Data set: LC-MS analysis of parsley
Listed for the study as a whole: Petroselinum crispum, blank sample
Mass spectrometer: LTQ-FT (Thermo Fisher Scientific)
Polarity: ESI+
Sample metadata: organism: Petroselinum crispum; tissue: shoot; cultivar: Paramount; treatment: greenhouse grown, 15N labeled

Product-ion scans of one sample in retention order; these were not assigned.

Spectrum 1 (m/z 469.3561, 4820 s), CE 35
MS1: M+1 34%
S [25-100%]: 235.1518	451.1399
M [5-25%]: 213.0833	293.2766	297.1523	324.6639	355.1167	364.1625	367.2857	381.2566	395.1481	409.2594	411.1204	415.1884	417.3833	423.3800	428.1100	437.3296

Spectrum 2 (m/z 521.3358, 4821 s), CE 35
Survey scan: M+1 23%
S [25-100%]: 184.9988	185.9821	187.1001	505.3428

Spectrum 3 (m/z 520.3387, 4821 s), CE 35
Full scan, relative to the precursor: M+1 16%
S [25-100%]: 184.0713	502.2806
M [5-25%]: 271.1271	272.1799
W [0-5%]: 434.1701

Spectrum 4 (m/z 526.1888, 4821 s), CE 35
S [25-100%]: 184.9894	191.0931	365.2042	423.3336	465.1525	466.2947	467.1890	507.4430	508.2061
M [5-25%]: 185.9530	250.8695	265.2385	312.2413	332.3454	348.3828	368.3414	444.2167	509.2422

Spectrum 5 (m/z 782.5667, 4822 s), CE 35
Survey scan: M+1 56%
S [25-100%]: 233.2848	320.8748	365.0159	380.9645	409.4699	520.4738	587.7434	620.3776	667.8998	735.2603	764.7984
M [5-25%]: 234.8939	385.2083	405.4316	408.8113	636.3159	678.7797	736.2778

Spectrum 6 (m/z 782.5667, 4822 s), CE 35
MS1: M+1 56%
S [25-100%]: 278.1444	313.3311	323.1876	365.9865	455.3694	481.1515	519.1273	521.3270	561.2644	565.7944	608.7148	621.5453	651.4216	660.4885	737.5237	747.1972	765.3176	765.9753

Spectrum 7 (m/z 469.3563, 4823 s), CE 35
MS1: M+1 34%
S [25-100%]: 235.0123	236.1521	324.1270	381.3121	382.2702	452.4269	453.3636
M [5-25%]: 232.9633	241.1528	266.8499	270.1414	271.2041	304.7175	312.2543	328.3066	388.2308	397.4479	403.0922

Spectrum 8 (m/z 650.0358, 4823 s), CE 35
S [25-100%]: 271.0782	309.2872	474.1320	545.5500	547.2664	592.7401	603.3317	605.4886	631.3449	632.0552
M [5-25%]: 369.2827	386.1404	405.1778	483.1083	487.2142	491.2530	593.5214	613.7670

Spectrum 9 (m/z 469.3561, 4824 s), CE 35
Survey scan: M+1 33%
S [25-100%]: 410.2981	452.3210
M [5-25%]: 194.9097	316.0556	338.1983	372.2904	377.0274	378.3867	384.3572	386.4101	388.1159	396.3423	413.1626	421.4373	424.9653	426.2272	434.2710	453.4987

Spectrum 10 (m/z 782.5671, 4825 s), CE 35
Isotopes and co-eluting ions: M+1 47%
S [25-100%]: 270.8726	337.6594	351.2845	367.0386	425.3077	429.2822	433.4112	495.3709	502.2945	503.7828	509.0696	579.4590	623.3278	633.1773	651.0056	698.9703	723.0349	751.8134

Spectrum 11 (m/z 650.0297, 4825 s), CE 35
S [25-100%]: 271.0780	272.1182	383.2272	527.6359	590.5164	593.0767	605.3977	631.4435	632.7408
M [5-25%]: 329.1733	460.3171	467.3160	487.2546	555.2977	562.3908	587.6830	606.4285	627.6907

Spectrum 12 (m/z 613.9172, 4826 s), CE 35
S [25-100%]: 277.2412	389.3953	406.9914	483.1887	595.5984	596.5155
M [5-25%]: 265.1370	267.0795	333.1539	335.2725	355.2499	362.2731	393.3713	413.4036	423.1721	432.4204	446.3717	525.3695

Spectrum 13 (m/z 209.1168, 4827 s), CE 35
S [25-100%]: 168.0229	181.0376	194.0237
M [5-25%]: 176.9784
W [0-5%]: 149.1193	178.0352

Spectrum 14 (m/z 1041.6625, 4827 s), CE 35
S [25-100%]: 503.4034	521.2472
M [5-25%]: 705.4976
W [0-5%]: 645.1003

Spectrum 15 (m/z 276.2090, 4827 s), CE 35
S [25-100%]: 216.2518	258.2006	259.3161
M [5-25%]: 135.9512	144.9926	146.1062	149.1059	161.1389	163.0572	190.2437	199.2227	213.9952	217.1397	230.1164	233.8719	240.1870	241.1740	267.2095

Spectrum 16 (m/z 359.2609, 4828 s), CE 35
S [25-100%]: 340.3921	341.3736
W [0-5%]: 105.9641	271.0751

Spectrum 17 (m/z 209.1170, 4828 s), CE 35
S [25-100%]: 167.9203	181.0777	194.0752
M [5-25%]: 176.9647	178.0129
W [0-5%]: 191.0951

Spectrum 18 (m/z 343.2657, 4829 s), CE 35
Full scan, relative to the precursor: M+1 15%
S [25-100%]: 325.2318

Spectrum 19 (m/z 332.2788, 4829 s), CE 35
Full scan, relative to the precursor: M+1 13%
S [25-100%]: 191.0511	297.1642	314.3198	315.1463
M [5-25%]: 134.9708	149.0317	169.1778	219.1124	228.2427	240.0966	272.9204	275.3242	291.0126
W [0-5%]: 105.9980	286.0769

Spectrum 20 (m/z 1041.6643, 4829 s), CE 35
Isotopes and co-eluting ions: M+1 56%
S [25-100%]: 503.3619	521.2659
M [5-25%]: 535.4081
W [0-5%]: 705.3295

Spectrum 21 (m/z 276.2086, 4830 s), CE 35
S [25-100%]: 163.0648	230.1045	248.2024	258.0471	258.9377
M [5-25%]: 108.0397	131.9226	135.8647	145.0507	146.1745	164.1042	206.0834	208.2176	216.0884	219.8182	240.1361	244.0830	261.0698

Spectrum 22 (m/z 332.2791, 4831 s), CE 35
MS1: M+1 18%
S [25-100%]: 191.0809	297.2546	314.3680	315.1494
M [5-25%]: 168.9676	240.2558	242.8544	254.9942	286.3195	317.1853
W [0-5%]: 121.1372	299.0814

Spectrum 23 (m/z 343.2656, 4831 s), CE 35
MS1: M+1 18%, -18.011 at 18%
S [25-100%]: 325.2064
W [0-5%]: 307.2498

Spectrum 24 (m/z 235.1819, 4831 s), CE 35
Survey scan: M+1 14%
S [25-100%]: 104.9349	105.9917	122.9975	124.0273	124.9648
M [5-25%]: 107.0533	219.1089

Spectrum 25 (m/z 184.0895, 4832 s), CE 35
S [25-100%]: 148.0546	166.0648
M [5-25%]: 129.9671	138.0456	156.1117	167.1191
W [0-5%]: 85.9873	105.0212	143.0022	155.1393

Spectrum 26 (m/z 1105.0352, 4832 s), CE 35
S [25-100%]: 558.1841	601.4293	689.1028	721.2675	1002.6311	1014.2969	1086.5889
M [5-25%]: 1030.9003

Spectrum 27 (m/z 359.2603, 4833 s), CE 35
S [25-100%]: 340.3945	341.2678
M [5-25%]: 322.9985
W [0-5%]: 251.3174

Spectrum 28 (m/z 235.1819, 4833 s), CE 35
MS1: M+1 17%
S [25-100%]: 105.9951	122.9482	123.9940	125.0139
M [5-25%]: 104.9043	106.9615	219.1091

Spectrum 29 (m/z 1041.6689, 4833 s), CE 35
S [25-100%]: 503.4930	504.3359	521.2030	522.3370
M [5-25%]: 706.3264	968.6519	998.1296	1024.1512

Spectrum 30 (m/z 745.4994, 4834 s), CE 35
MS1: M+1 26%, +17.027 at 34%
S [25-100%]: 337.3654	352.2906	453.2811	469.2894	493.1370	527.0785	533.5275	541.0916	549.5113	550.3809	556.9304	581.0298	597.4887	618.1448	652.1163	661.2600	727.1791	731.2391

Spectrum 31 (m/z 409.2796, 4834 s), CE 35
S [25-100%]: 351.1130	390.3375	391.4112
M [5-25%]: 123.1351	145.0933	237.1626	254.2158	279.1677	280.8297	309.3542	332.8828	335.3777	349.3880	364.3871	365.3852	368.2888	372.8751	381.1627

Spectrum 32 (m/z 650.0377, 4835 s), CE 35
S [25-100%]: 271.2008	311.2532	591.7856	605.3761	606.4485	631.3620	632.3836
M [5-25%]: 293.9070	335.2164	387.3304	460.4198	467.3745	487.2006	533.3514	537.4367	589.4765	590.5787	593.3226

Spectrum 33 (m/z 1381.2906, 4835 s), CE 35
S [25-100%]: 606.9716	661.5959	1146.1938	1205.3418	1226.5149	1282.9613	1283.9694	1298.2275	1332.5875
M [5-25%]: 1030.8427	1064.4717	1219.2430	1271.4987

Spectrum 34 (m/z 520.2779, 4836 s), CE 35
S [25-100%]: 184.1197	502.3240
M [5-25%]: 272.1198	321.0179
W [0-5%]: 395.2896

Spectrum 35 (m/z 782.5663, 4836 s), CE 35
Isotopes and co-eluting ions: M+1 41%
S [25-100%]: 462.5336	473.2224	504.4001	652.1873	666.4557	680.3527	692.5540	702.5233	726.8226	766.2213
M [5-25%]: 255.0594	407.0688	420.3157	433.1204	613.2811	681.0184	694.5289	737.1614

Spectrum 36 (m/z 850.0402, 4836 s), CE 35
S [25-100%]: 311.2232	341.3373	379.3224	513.3792	549.5634	635.2618	686.6617	687.3403	691.4936	706.4184	713.2300	729.6822	735.2497	775.7403	813.8975	817.3373	820.2037	831.4313

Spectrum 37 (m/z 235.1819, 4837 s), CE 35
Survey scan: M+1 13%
S [25-100%]: 104.9414	122.9596

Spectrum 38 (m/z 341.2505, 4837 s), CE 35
S [25-100%]: 323.2282
M [5-25%]: 149.0314
W [0-5%]: 247.2451

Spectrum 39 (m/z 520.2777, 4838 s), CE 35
S [25-100%]: 184.0421	502.4550
M [5-25%]: 271.0583	271.9903	320.9385	394.9025	501.8123
W [0-5%]: 264.8956	458.3790

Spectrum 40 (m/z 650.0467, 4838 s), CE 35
S [25-100%]: 271.2218	521.5099	593.6686	605.3831	631.3111	632.3798
M [5-25%]: 301.3676	305.3170	321.6639	391.2875	476.1440	495.3130	531.5772	562.1478	573.3541	606.2714	615.2621	622.1605

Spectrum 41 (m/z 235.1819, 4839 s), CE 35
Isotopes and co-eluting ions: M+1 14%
S [25-100%]: 104.9734	122.9417

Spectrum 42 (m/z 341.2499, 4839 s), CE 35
S [25-100%]: 323.1738
W [0-5%]: 247.3065

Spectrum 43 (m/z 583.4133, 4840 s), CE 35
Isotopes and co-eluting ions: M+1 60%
S [25-100%]: 491.3690
M [5-25%]: 221.1324	425.3384	565.3732
W [0-5%]: 377.3231	385.3630	399.3619	477.3602

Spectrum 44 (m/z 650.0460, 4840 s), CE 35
S [25-100%]: 271.0690	272.2150	277.2153	481.2704	575.2973	589.4832	593.5150	605.2012	606.1378	614.1602	631.3077	632.4518
M [5-25%]: 249.2326	483.4570	505.3477	599.3004	603.9591	617.3952

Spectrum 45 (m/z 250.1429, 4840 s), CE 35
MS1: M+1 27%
S [25-100%]: 204.2546	232.0743
M [5-25%]: 117.1118	134.1529	135.9961	163.1245	172.8862	180.0630	187.1486	191.9892	202.8644	207.9545	215.2351	222.2688	222.9214	230.0545	232.9885	235.2508

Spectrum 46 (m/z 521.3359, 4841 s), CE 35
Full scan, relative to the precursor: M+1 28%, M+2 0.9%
S [25-100%]: 185.0417	503.3364

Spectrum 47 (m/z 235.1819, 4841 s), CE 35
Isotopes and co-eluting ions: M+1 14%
S [25-100%]: 104.9721	105.9875	122.9951	124.0550
M [5-25%]: 166.0379

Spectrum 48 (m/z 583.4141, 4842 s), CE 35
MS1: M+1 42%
S [25-100%]: 491.3472
M [5-25%]: 221.1044	385.3361	425.3598	477.4778	565.4118
W [0-5%]: 377.2917

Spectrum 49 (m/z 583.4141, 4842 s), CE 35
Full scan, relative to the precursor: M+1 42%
S [25-100%]: 491.3181	492.4142
M [5-25%]: 221.1643	222.1682	247.1949	400.3696	412.2855	426.3868	548.5603	565.4424	566.3752
W [0-5%]: 276.1678	378.4011	425.4057	439.3151	478.4023	526.2105

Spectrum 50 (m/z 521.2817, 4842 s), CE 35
S [25-100%]: 185.0095	503.3383
M [5-25%]: 184.1759

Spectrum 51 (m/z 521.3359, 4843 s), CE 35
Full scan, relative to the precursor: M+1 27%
S [25-100%]: 185.0373	503.3504
W [0-5%]: 184.1835

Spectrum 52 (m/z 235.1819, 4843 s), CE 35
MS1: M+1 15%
S [25-100%]: 104.9670	105.9331	122.9962	124.0011
M [5-25%]: 166.0125

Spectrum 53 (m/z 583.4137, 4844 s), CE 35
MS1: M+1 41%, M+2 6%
S [25-100%]: 491.3431	492.4647
M [5-25%]: 209.2235	221.0582	222.0301	425.3872	426.4067	565.4312	566.4198
W [0-5%]: 183.0727	195.0401	331.2026	375.3738	385.2736	386.2361	400.3601	430.2650	477.4103

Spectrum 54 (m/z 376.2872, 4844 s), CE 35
S [25-100%]: 151.0859	320.0107	358.2765
M [5-25%]: 122.8852	163.0109	212.9608	226.2051	264.0536	294.2576	302.1519	308.7490	313.8552	330.7181	340.7500	341.8247	344.1493	355.4362	359.4436

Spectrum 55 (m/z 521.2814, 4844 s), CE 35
S [25-100%]: 184.9666	503.2968

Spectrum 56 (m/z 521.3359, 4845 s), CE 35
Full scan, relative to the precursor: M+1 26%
S [25-100%]: 184.9720	186.0031	504.3146

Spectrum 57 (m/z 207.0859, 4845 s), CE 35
S [25-100%]: 128.9319	133.0106	145.0365	151.0626	179.0094	189.0302
M [5-25%]: 88.9975	111.0509	146.9067	149.1337	161.1239	165.1026	175.0169	176.1293	177.0498
W [0-5%]: 82.9528	192.0042

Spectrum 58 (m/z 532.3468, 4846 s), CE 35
S [25-100%]: 282.2272	322.7490	353.2358	431.1111	458.2247	487.3491	497.1556	514.3333	515.3289
M [5-25%]: 251.0899	297.3012	309.0283	393.2662	397.9167	408.1650	415.3786	442.8126	486.2076

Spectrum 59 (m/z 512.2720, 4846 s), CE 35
S [25-100%]: 410.3870	422.3237	452.2876	494.2748
M [5-25%]: 154.1420	190.7842	224.1880	255.3091	293.2838	311.9930	326.2240	378.1364	452.9250	476.3411	477.1482	480.5760	484.5321	495.4596

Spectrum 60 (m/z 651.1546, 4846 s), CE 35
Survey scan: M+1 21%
S [25-100%]: 271.0246	272.1508	518.9545	520.1265
M [5-25%]: 476.1530	566.0524	633.4385
W [0-5%]: 591.4075

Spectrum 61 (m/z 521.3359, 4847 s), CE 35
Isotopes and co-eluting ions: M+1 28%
S [25-100%]: 184.9840	186.0266	504.3245
M [5-25%]: 397.1036

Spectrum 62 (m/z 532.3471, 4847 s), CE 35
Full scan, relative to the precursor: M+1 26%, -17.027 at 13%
S [25-100%]: 353.4028	431.2254	487.0911	513.8168	514.6967
M [5-25%]: 251.0853	265.1102	311.1716	330.3850	338.1535	357.8909	362.9194	369.6505	443.3590	472.5605	493.4666	497.2244	515.4993

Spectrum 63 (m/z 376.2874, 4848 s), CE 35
S [25-100%]: 151.0349	319.0573	320.1093	340.4235	341.2657	348.9489	358.1963	359.3198
M [5-25%]: 134.1135	162.0038	171.1299	190.9432	227.9760	233.1505	263.1314	289.1184	329.9618	361.2130

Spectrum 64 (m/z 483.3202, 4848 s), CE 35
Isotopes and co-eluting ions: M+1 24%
S [25-100%]: 184.9948	465.3664

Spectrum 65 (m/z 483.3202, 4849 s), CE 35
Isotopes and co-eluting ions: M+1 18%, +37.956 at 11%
S [25-100%]: 185.0666	465.3559

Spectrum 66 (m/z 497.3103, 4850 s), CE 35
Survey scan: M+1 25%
S [25-100%]: 335.2711	443.2910	479.2629
M [5-25%]: 173.0803	243.1107	261.2791	303.2983	309.3255	315.1786	317.2169	327.3192	333.3489	351.3006	369.2735	377.3414	387.3583	405.4537	461.3438

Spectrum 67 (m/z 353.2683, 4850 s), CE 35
S [25-100%]: 243.2553	261.2472	335.2938
M [5-25%]: 149.0114	151.1187	177.0967	279.3036	317.3223
W [0-5%]: 159.0235	163.0767	173.0571	201.1265	325.1368

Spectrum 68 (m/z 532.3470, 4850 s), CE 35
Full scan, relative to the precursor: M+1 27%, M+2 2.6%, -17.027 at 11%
S [25-100%]: 375.2470	487.3682	488.2506	498.2521	501.2671	515.3328
M [5-25%]: 283.0572	298.1537	311.3863	335.2788	343.0335	354.3594	373.1508	419.1160	459.4265	472.3925	473.3882	497.0280

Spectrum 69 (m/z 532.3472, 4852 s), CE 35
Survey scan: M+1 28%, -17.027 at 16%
S [25-100%]: 353.1968	354.3342	453.1017	454.4673	488.2845	498.4447	502.1002	515.1401	515.9067
M [5-25%]: 308.3818	327.1902	335.6923	385.0183	401.3063	407.2719	459.3848	499.1804	516.7753

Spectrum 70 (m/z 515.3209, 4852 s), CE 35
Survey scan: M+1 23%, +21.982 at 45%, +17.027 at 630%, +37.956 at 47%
S [25-100%]: 381.1721	497.3292
M [5-25%]: 190.8996	197.0659	223.1236	251.2978	267.1803	295.0585	329.2950	355.2008	376.1798	377.4258	385.0937	417.4407	419.2234	441.1464	461.1744	479.1070

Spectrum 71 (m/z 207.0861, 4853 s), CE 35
S [25-100%]: 132.9742	145.0788	146.9420	151.0704	177.0670	189.0676
M [5-25%]: 88.9981	110.9070	128.9974	149.0775	164.9909	176.0289	179.0104
W [0-5%]: 82.9971	161.1330	163.0021	175.0220	192.0369

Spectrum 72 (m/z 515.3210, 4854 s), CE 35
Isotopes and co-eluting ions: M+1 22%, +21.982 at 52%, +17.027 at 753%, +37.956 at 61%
S [25-100%]: 353.3624	381.2772	426.3420	455.2624	479.6632	497.2648
M [5-25%]: 181.1800	223.1473	317.2542	385.4571	389.3688	410.7776	423.8490	425.0591	427.4726	457.4716	461.4677	473.7996

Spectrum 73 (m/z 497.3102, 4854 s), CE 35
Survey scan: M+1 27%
S [25-100%]: 336.3547	352.1460	370.2872	444.3846	462.4183	480.2837
M [5-25%]: 201.0383	244.2411	261.3039	262.2816	298.2806	316.2989	318.3244	324.2365	346.1093	388.2977	390.3326	426.3238

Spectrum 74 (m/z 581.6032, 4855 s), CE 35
S [25-100%]: 493.4232	563.1990	564.1677
M [5-25%]: 185.2223	282.1215	353.1497	355.7163	381.1750	385.0009	421.3284	451.1574	479.2367	480.5519	481.3879	521.2859	523.2217	537.1487	573.5588
